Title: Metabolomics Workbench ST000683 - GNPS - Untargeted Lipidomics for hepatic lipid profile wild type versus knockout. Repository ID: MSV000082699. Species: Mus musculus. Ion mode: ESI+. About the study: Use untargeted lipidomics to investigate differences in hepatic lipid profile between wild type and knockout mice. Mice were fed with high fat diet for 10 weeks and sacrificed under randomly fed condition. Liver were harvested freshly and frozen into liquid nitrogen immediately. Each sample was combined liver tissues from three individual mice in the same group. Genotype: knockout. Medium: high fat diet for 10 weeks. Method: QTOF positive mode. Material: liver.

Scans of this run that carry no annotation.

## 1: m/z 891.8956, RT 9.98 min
S >30% at m/z 577.5131 / 578.5204 / 579.5236 / 580.5189 / 874.7449.
M 10-30% at m/z 262.2549 / 547.4731 / 549.4884 / 575.5071 / 576.5092 / 580.5449 / 611.5872 / 618.5101 / 875.7279.

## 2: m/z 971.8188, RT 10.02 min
S >30% at m/z 624.5066 / 625.5187 / 626.5216 / 698.5221 / 954.7631.
M 10-30% at m/z 623.5026 / 649.5184 / 650.5223 / 697.5180.
W <10% at m/z 311.2376 / 313.2676 / 339.2896 / 672.5065 / 968.6856.

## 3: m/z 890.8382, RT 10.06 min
S >30% at m/z 88.1133 / 575.5012 / 577.5182 / 603.5325.
M 10-30% at m/z 617.5140 / 873.7533.
W <10% at m/z 264.2681 / 576.5002 / 578.5236 / 579.5286 / 591.4993 / 612.6061 / 631.5630 / 855.7742.

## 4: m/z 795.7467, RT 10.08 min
S >30% at m/z 521.4562 / 522.4575 / 523.4690 / 524.4737 / 549.4861 / 550.4900 / 578.5215.
M 10-30% at m/z 495.4407 / 496.4433 / 552.5048.
W <10% at m/z 551.5032 / 577.5184 / 778.6995.

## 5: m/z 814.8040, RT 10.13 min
S >30% at m/z 814.7982.
M 10-30% at m/z 558.5650.
W <10% at m/z 184.0726 / 185.0745 / 236.2376 / 264.2693 / 336.3218 / 530.5291 / 586.5981 / 586.6234 / 756.5302.

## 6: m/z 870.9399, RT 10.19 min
S >30% at m/z 549.4863 / 551.5024 / 571.4690 / 573.4851 / 575.5013 / 577.5174 / 597.4858 / 599.5026 / 603.5328 / 853.7235.
M 10-30% at m/z 313.2734 / 523.4681.
W <10% at m/z 835.7153 / 854.7257.

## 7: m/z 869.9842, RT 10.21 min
S >30% at m/z 549.4876 / 573.4913 / 575.5040 / 597.4914 / 599.5007 / 853.7264.
M 10-30% at m/z 523.4681 / 551.4976 / 571.4677 / 577.5153 / 603.5382 / 852.7435.
W <10% at m/z 313.2737 / 835.7203.

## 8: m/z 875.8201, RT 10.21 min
S >30% at m/z 575.4965 / 576.5035 / 577.5094 / 578.5139 / 579.5250 / 600.5067 / 601.5110 / 602.5146 / 858.7534.
M 10-30% at m/z 574.4908 / 580.5282 / 603.5258 / 604.5287 / 840.7448.

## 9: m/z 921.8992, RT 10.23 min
S >30% at m/z 575.5013 / 577.5166 / 623.5021 / 649.5174 / 905.7571.
M 10-30% at m/z 601.5177 / 625.5164.
W <10% at m/z 293.2264 / 311.2365 / 313.2692 / 339.2886 / 576.5045 / 603.5334 / 648.5033.

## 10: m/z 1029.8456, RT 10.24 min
S >30% at m/z 175.1190.
W <10% at m/z 174.0896 / 575.4869 / 577.5230 / 587.5127 / 649.5017 / 687.4817 / 878.7329 / 904.7242 / 1012.6848 / 1012.7133 / 1012.7370.

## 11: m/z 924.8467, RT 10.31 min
S >30% at m/z 575.5019 / 577.5164 / 601.5178 / 603.5330 / 625.5167 / 627.5331 / 651.5321 / 907.7717.
M 10-30% at m/z 313.2613 / 578.5224 / 579.5240 / 653.5513 / 889.7626.
W <10% at m/z 315.2689.

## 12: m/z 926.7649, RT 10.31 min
S >30% at m/z 576.5063 / 577.5123 / 578.5220 / 626.5230 / 627.5276 / 652.5372 / 653.5422 / 909.7828.
M 10-30% at m/z 579.5259 / 603.5286 / 604.5374 / 605.5419 / 628.5381 / 629.5421.

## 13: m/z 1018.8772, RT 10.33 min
S >30% at m/z 1018.8911.
M 10-30% at m/z 88.1137 / 1001.7306.
W <10% at m/z 550.4849 / 575.4716 / 575.5071 / 576.5085 / 577.5016 / 578.5043 / 578.5154 / 679.4539 / 854.7076 / 1001.6915 / 1002.6903.

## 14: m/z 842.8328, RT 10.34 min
S >30% at m/z 842.8320.
M 10-30% at m/z 264.2677 / 586.5893.
W <10% at m/z 364.3603 / 558.5596.

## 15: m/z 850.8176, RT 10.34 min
S >30% at m/z 550.4914 / 551.4965 / 576.5067 / 577.5101 / 578.5222 / 579.5255.
M 10-30% at m/z 549.4884 / 552.5075 / 553.5103 / 575.5041.
W <10% at m/z 604.5385 / 605.5406 / 833.7526 / 848.0630.

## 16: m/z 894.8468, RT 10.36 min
S >30% at m/z 264.2705 / 612.6076 / 614.6175.
M 10-30% at m/z 262.2538.
W <10% at m/z 549.4608 / 575.4946 / 577.5135 / 610.5961 / 610.6100 / 614.6564 / 807.5559 / 877.7294 / 892.0231.

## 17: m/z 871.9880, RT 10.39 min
S >30% at m/z 551.5024 / 573.4874 / 575.5026 / 577.5198 / 599.5028 / 855.7405.
M 10-30% at m/z 601.5176.
W <10% at m/z 261.2211 / 287.2377 / 313.2720 / 549.4882 / 574.4860 / 837.7388 / 854.7385.

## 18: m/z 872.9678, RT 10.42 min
S >30% at m/z 551.5015 / 573.4863 / 575.5029 / 599.5022 / 855.7411.
M 10-30% at m/z 577.5187 / 601.5176.
W <10% at m/z 261.2242 / 287.2377 / 313.2740 / 576.5107 / 600.5072 / 837.7411 / 856.7500.

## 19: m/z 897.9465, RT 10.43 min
S >30% at m/z 577.5192 / 625.5193.
M 10-30% at m/z 551.5037 / 575.5037 / 599.5026 / 881.7552.
W <10% at m/z 269.2265 / 287.2370 / 313.2728 / 339.2885 / 576.5038 / 601.5195 / 624.5074 / 880.7456.

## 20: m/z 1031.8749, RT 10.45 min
S >30% at m/z 175.1186 / 1031.8734.
M 10-30% at m/z 1014.7171.
W <10% at m/z 174.0872 / 603.5374 / 663.5103 / 689.4927 / 1014.6818 / 1014.7609 / 1028.5315.

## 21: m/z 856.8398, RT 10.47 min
S >30% at m/z 856.8478.
M 10-30% at m/z 264.2679 / 600.6074.
W <10% at m/z 250.2527 / 378.3725 / 535.5035 / 575.5086 / 599.4952 / 601.5133 / 769.5368 / 839.7445.

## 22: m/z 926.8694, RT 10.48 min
S >30% at m/z 577.5158 / 601.5170 / 603.5316 / 627.5312 / 629.5475 / 653.5468 / 909.7864.
M 10-30% at m/z 315.2684 / 339.2892 / 575.5023 / 599.5022 / 625.5188 / 891.7780.
W <10% at m/z 631.5654.

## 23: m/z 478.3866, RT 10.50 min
S >30% at m/z 88.1128 / 478.3870.

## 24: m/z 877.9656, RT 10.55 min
S >30% at m/z 577.5161 / 578.5198 / 603.5317 / 604.5357.
M 10-30% at m/z 579.5255 / 860.7784.
W <10% at m/z 265.2528 / 266.2563 / 339.2889 / 576.5074 / 580.5274 / 605.5457 / 606.5462 / 875.0063.

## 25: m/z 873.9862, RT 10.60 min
S >30% at m/z 575.5028 / 577.5182 / 601.5177.
M 10-30% at m/z 576.5076 / 600.5098 / 603.5358.
W <10% at m/z 263.2381 / 573.4854 / 574.4893 / 578.5206 / 599.5020 / 602.5203 / 856.7476 / 857.7561.

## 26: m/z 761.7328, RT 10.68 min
S >30% at m/z 761.7372.
M 10-30% at m/z 184.0738 / 239.2374.
W <10% at m/z 109.1019 / 185.0749 / 219.2089 / 221.2267 / 237.2232 / 255.2347 / 257.2452 / 505.4846 / 523.5031 / 759.1249 / 759.3021.

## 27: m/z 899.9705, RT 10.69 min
S >30% at m/z 577.5173 / 578.5197 / 601.5173 / 602.5206 / 603.5351 / 882.7600.
M 10-30% at m/z 575.4987 / 579.5331 / 599.5022 / 600.5020 / 626.5194 / 627.5311 / 883.7698.
W <10% at m/z 576.5057.

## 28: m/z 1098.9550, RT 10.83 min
S >30% at m/z 1098.9612.
M 10-30% at m/z 575.4999 / 801.6983 / 825.6946.
W <10% at m/z 549.4927 / 551.4934 / 573.4889 / 577.5135 / 599.4965 / 601.5164 / 799.6838 / 803.7227 / 827.7114 / 1081.9347.

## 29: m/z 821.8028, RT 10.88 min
S >30% at m/z 821.7911.
M 10-30% at m/z 523.4684 / 524.4669 / 548.4726 / 549.4839 / 550.4941 / 576.5054.
W <10% at m/z 59.0639 / 522.4677 / 547.4718 / 564.5382 / 565.5455 / 577.5105 / 734.5743.

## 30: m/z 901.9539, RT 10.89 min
S >30% at m/z 601.5191 / 602.5217 / 603.5338 / 604.5370.
M 10-30% at m/z 577.5158 / 578.5222 / 605.5466 / 628.5350 / 629.5480 / 884.7776.
W <10% at m/z 575.5024 / 576.5059 / 627.5267 / 885.7894.
